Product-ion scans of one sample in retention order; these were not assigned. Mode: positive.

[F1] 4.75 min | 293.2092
198.1356/8 199.1114/17 200.1148/63 240.1464/9 258.1565/41 276.1672/6 293.2080/100

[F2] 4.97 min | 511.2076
135.0441/9 177.0908/23 217.0430/100 219.1381/4 251.0305/4 261.1845/38 279.1408/40 344.1684/5 480.1659/34 511.2074/54

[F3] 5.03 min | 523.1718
217.0429/10 395.0499/3 424.0905/7 495.1764/65 523.1708/100

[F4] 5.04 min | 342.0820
155.9156/2 160.0424/21 161.0462/23 162.0384/18 163.0413/16 176.0160/2 186.0585/33 187.0619/33 188.0530/23 189.0571/30 190.0315/14 191.0356/34 192.0275/13 193.0308/25 263.7144/3 268.2633/9 286.8342/3 342.0820/100

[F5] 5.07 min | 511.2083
135.0438/9 177.0908/30 217.0428/100 261.1844/31 279.1407/43 480.1654/37 511.2083/49

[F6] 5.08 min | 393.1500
250.0057/17 263.0132/10 361.0872/13 375.1385/100

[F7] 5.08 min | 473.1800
78.0349/2 89.0599/3 188.8244/2 236.9981/2 263.0129/12 339.0881/5 344.2308/3 347.1074/13 437.2003/22 455.1223/3 473.1760/100

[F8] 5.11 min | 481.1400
97.9194/4 119.9944/3 263.0139/36 265.9516/4 340.2928/6 367.1206/4 445.1976/23 463.1326/42 463.2091/26 481.1433/100

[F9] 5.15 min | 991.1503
313.9775/16 324.9938/12 343.0042/46 420.0221/5 438.0298/24 502.0969/4 522.1230/28 561.1697/25 605.1609/100

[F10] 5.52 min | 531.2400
100.0215/10 118.0321/41 175.0864/12 190.0323/12 201.1019/11 206.0269/10 219.0586/100 221.0741/12 237.0687/15

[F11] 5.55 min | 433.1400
129.0697/5 178.0320/26 179.0354/27 180.0272/100 181.0308/59 250.0058/7 263.0134/6 275.0132/5 276.0211/9 277.0286/5 305.0591/7 315.0443/5 415.1323/40

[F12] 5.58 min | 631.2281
178.0322/5 265.0103/100 266.0191/6 377.0406/5 424.1903/8 494.1816/4 613.2171/48

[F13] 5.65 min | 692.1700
412.0067/24 425.0155/5 438.0222/34 494.0837/11 542.1323/4 594.1978/6 612.2082/16 648.1844/100

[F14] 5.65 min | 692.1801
412.0070/23 425.0135/4 438.0223/30 452.0388/4 460.1234/4 494.0837/12 594.1987/5 612.2090/14 648.1843/100

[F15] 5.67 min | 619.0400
120.0442/5 190.0319/29 412.0061/8 424.0080/4 440.0011/10 441.0098/33 446.0179/4 455.9778/5 565.0522/6 601.0317/100 619.0429/25

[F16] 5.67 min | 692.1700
412.0072/26 425.0125/5 438.0228/31 452.0396/5 494.0849/11 594.1956/5 612.2092/15 648.1848/100

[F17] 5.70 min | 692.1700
412.0070/25 424.0068/4 425.0144/6 438.0226/35 452.0387/4 494.0830/14 542.1293/5 594.1978/6 612.2084/16 648.1844/100 692.1749/7

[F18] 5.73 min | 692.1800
378.0462/4 412.0070/25 424.0072/4 425.0146/6 438.0226/30 494.0835/12 542.1292/9 578.1061/9 594.1978/5 612.2086/13 638.2227/8 648.1846/100 674.2005/20

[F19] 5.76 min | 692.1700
412.0068/27 425.0136/6 438.0224/32 460.1244/4 494.0836/11 542.1320/6 594.1982/6 612.2084/18 648.1844/100 674.1898/8 692.1793/6

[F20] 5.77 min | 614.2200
97.0285/1 378.0453/20 391.0529/1 404.0619/13 417.0708/3 418.0769/1 460.1245/6 596.2120/4 614.2227/100

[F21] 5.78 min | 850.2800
329.0833/12 337.0311/12 361.0264/5 478.0748/5 492.0913/5 528.0704/13 578.1260/11 614.1066/69 615.1149/100 850.2833/41

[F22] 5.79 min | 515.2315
175.0864/100 187.0861/9 190.0319/70 221.0743/64 253.0063/4 253.9996/25 321.0549/7 515.2238/92

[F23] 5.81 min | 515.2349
175.0864/100 187.0863/7 190.0319/75 221.0742/65 221.1537/5 254.0000/9 471.9926/12

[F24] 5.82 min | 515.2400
175.0864/100 187.0868/6 190.0320/76 221.0742/78 253.9998/4 471.9923/10 497.1738/5

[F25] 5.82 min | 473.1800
149.0963/2 195.1749/2 205.1591/2 223.1694/2 235.1701/3 248.9980/2 250.0055/41 251.0134/31 385.0870/2 445.1790/3 455.1654/21 473.1756/100

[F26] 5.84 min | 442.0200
307.9567/12 426.9939/68 442.0175/100

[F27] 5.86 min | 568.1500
95.0602/10 133.0760/5 154.9902/15 247.0163/14 272.9766/5 273.9848/15 274.9934/55 291.9958/23 293.0036/100 307.9729/91

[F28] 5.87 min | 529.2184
134.0091/9 175.0865/61 180.0485/5 190.0319/71 205.0856/9 220.0665/8 221.0754/34 291.1402/5 308.1304/17 309.1510/26 322.1836/13 350.1783/100 376.1935/16 529.2187/100

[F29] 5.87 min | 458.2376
153.0912/8 181.0857/6 190.0320/100 199.0966/6 273.1852/5 426.2093/64

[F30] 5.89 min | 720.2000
412.0065/20 438.0234/21 522.1140/8 622.2277/5 640.2364/17 676.2140/100 720.2025/7

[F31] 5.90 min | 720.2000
412.0077/15 424.0078/4 438.0226/23 522.1135/6 640.2369/11 676.2151/100 720.2064/5

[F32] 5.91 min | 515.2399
100.0214/6 175.0865/100 187.0861/8 190.0320/79 221.0743/73

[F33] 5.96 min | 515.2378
175.0865/100 187.0863/7 190.0319/76 221.0742/73

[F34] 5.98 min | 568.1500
95.0600/7 154.9893/16 183.2014/4 197.0197/5 247.0163/9 274.9929/59 280.3220/5 291.9956/21 293.0037/100 307.9728/85 442.8303/5 457.9581/6 482.7043/5

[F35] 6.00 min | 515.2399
100.0215/5 175.0866/100 187.0867/10 190.0321/75 221.0744/66 221.1535/5

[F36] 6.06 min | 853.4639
175.0865/100 187.0865/8 190.0320/71 221.0743/82 307.1717/5

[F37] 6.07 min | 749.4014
175.0865/100 177.0912/11 183.0474/73 187.0869/5 190.0320/67 191.1064/7 221.0744/75 260.1767/11 261.1846/72 263.2003/42 265.1625/6 267.1408/45 269.1566/14 293.1563/51

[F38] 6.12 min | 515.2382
175.0865/100 187.0864/9 190.0320/75 221.0742/66

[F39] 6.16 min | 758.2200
91.0575/34 149.0449/13 167.0554/45 221.0844/4 225.0432/20 239.0956/22 281.0511/13 285.0095/11 299.0613/100 344.9751/21 355.0704/10 359.0284/37 415.0364/12 429.0880/9

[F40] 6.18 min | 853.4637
147.1166/4 175.0865/11 175.1112/4 190.0318/7 221.0740/12 283.1689/100 339.2314/43

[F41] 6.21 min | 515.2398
175.0864/100 190.0319/71 221.0740/55

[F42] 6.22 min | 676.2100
167.1070/1 335.0935/1 378.0466/4 391.0528/1 410.9561/1 412.0072/18 414.0057/1 424.0078/3 425.0148/3 430.0774/1 438.0236/6 458.8600/1 488.1570/1 494.0728/3 522.1147/4 542.1278/3 622.2275/5 640.2384/15 658.2055/1 676.2119/100

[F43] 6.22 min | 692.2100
412.0057/11 471.9897/10 638.2214/17 674.2007/100

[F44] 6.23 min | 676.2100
167.1070/1 378.0455/4 412.0068/24 424.0081/2 425.0131/2 430.0768/2 438.0214/7 451.0308/2 494.0732/3 522.1158/5 542.1292/6 622.2272/5 640.2397/17 658.2024/2 676.2149/100

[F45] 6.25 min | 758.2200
91.0573/37 149.0449/11 167.0553/40 221.0845/5 225.0428/19 239.0950/27 281.0502/11 283.0303/6 285.0092/11 299.0612/100 342.9987/4 344.9767/13 355.0695/14 359.0289/32 415.0361/11 429.0897/9 503.1067/6

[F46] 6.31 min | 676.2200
135.1149/1 316.8292/1 378.0484/3 412.0061/22 425.0158/2 438.0251/9 522.1160/3 542.1271/6 622.2317/6 640.2399/14 658.2034/2 676.2145/100

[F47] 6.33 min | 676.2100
105.0284/1 167.1064/2 334.0885/2 378.0445/2 412.0068/27 424.0086/2 425.0155/2 438.0229/8 440.0235/2 441.7252/2 522.1151/4 542.1295/3 622.2239/3 640.2429/13 640.9451/2 642.2945/2 658.1925/2 676.2139/100

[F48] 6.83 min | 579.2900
107.0852/2 119.0849/2 221.9866/2 250.0058/52 263.0131/8 283.2105/2 290.0355/3 296.2940/4 303.0435/5 304.0522/3 310.3109/2 317.0600/10 385.1241/3 449.6877/2 453.1804/2 455.8806/3 579.2898/100

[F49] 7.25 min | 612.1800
91.0573/100 93.0542/9 149.0450/14 167.0554/28 169.0524/4 221.0845/8 239.0947/40 240.0954/10 241.0926/18 268.9786/8 270.9754/4 285.0086/39 286.0096/21 287.0065/41 299.0606/40 300.0635/15 301.0587/32 346.9755/4 355.0705/53 356.0705/30 357.0676/84 375.0781/12 417.0346/4 420.9948/16

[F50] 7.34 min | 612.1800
91.0573/100 126.8296/6 167.0556/32 221.0859/9 239.0952/40 240.0952/14 241.0923/24 285.0076/47 286.0089/22 287.0076/54 299.0622/30 300.0625/13 301.0594/39 305.0178/6 355.0700/61 356.0708/39 357.0675/84 367.1703/7 420.9959/13 486.5522/8

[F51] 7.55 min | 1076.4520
412.0061/16 413.0101/15 414.0040/100

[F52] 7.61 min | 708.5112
144.0856/6 230.9161/5 240.0087/5 327.0787/7 383.1401/29 439.2034/56 495.2650/100 551.3272/45 607.3907/55 653.1629/5 663.4523/40

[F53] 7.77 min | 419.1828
81.8879/1 84.9595/1 100.0536/1 248.9000/1 252.0031/7 263.0117/1 265.0102/10 279.0258/1 287.1760/1 289.0088/16 307.0187/2 320.9969/1 333.9882/8 419.1827/100

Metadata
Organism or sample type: Pseudomonas
Instrument: Q Exactive
Study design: Bioactivity-guided fractionation of a crude Pseudomonas extract. The extract was separated by solid-phase extraction steps and numbered fractions, which were analysed by LC-MS/MS.
Fraction: 21
Dataset: Fractions Pseudomonas
